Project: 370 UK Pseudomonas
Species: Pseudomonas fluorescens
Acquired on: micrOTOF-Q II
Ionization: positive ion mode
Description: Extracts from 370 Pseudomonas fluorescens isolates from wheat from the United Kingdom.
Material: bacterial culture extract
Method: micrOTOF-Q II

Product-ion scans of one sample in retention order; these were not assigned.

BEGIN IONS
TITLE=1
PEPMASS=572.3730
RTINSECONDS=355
460.2556 100
512.3594 92
400.2328 70
266.1272 65
248.1144 58
202.1070 28
569.3080 28
513.3677 26
288.1073 26
461.2603 25
348.1296 21
401.2393 16
317.1588 12
267.1281 11
249.1220 10
570.3186 10
220.1148 8
230.1013 7
175.0966 6
514.3588 5
289.1144 5
END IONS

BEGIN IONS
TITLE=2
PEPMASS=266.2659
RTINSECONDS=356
264.2559 100
END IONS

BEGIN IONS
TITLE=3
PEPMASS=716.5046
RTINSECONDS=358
575.4977 100
576.4987 44
577.5093 29
578.5155 6
280.2525 4
265.2425 3
339.2815 3
237.2068 2
END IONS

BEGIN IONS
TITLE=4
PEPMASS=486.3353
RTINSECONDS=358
374.2196 100
483.3534 24
375.2239 18
262.0931 8
484.3603 4
376.2251 4
END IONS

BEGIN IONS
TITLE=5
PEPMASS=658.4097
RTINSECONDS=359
598.3994 100
274.1353 74
246.1375 69
292.1424 50
486.2829 48
519.4246 45
547.2958 40
487.2818 38
599.4130 34
374.1511 32
311.2802 30
256.1243 29
656.4023 27
426.2505 27
546.2940 26
314.1260 25
END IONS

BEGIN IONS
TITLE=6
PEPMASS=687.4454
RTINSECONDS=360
549.4799 100
550.4835 20
280.2510 6
685.3983 5
551.5004 5
685.9279 4
237.2093 3
313.2650 3
END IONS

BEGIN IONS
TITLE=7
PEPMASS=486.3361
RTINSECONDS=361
374.2215 100
483.3564 54
484.3620 26
375.2239 15
262.0954 10
376.2303 4
END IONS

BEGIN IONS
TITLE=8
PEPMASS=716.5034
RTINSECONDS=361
575.4972 100
576.5001 49
577.5103 35
578.5167 5
280.2522 5
265.2428 4
311.2492 4
339.2769 3
572.4639 2
713.4594 2
END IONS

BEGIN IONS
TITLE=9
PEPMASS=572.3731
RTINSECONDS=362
569.3088 100
570.3132 31
248.1133 15
512.3638 13
460.2550 13
400.2378 10
513.3657 9
401.2343 7
END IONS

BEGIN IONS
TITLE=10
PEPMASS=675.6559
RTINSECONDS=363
338.3316 100
321.3049 27
339.3325 26
303.2960 11
617.3962 7
322.3072 7
673.4497 6
505.2700 4
672.4319 4
268.2511 3
671.9221 3
304.2970 3
226.2048 3
279.0782 2
240.2174 2
198.1707 2
340.3333 2
671.4221 2
END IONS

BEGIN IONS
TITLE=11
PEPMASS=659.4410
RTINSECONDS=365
599.4342 100
657.3715 95
600.4388 50
269.1389 38
353.1971 35
333.1315 32
577.4484 27
334.1208 24
381.2687 22
547.3268 22
656.3990 21
487.3029 20
417.2664 18
223.1294 18
465.3136 18
488.3121 16
657.9053 16
382.2604 14
466.3312 13
656.9053 13
601.4396 13
519.4355 13
END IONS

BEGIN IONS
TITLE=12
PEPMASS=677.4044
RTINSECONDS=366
675.4561 100
674.4520 89
617.3984 52
618.4010 34
279.0700 34
338.3326 27
675.7294 25
261.0681 21
251.0789 20
619.4139 19
505.2640 18
239.0835 16
393.1356 15
565.2998 15
673.4412 13
233.0762 13
567.3084 13
END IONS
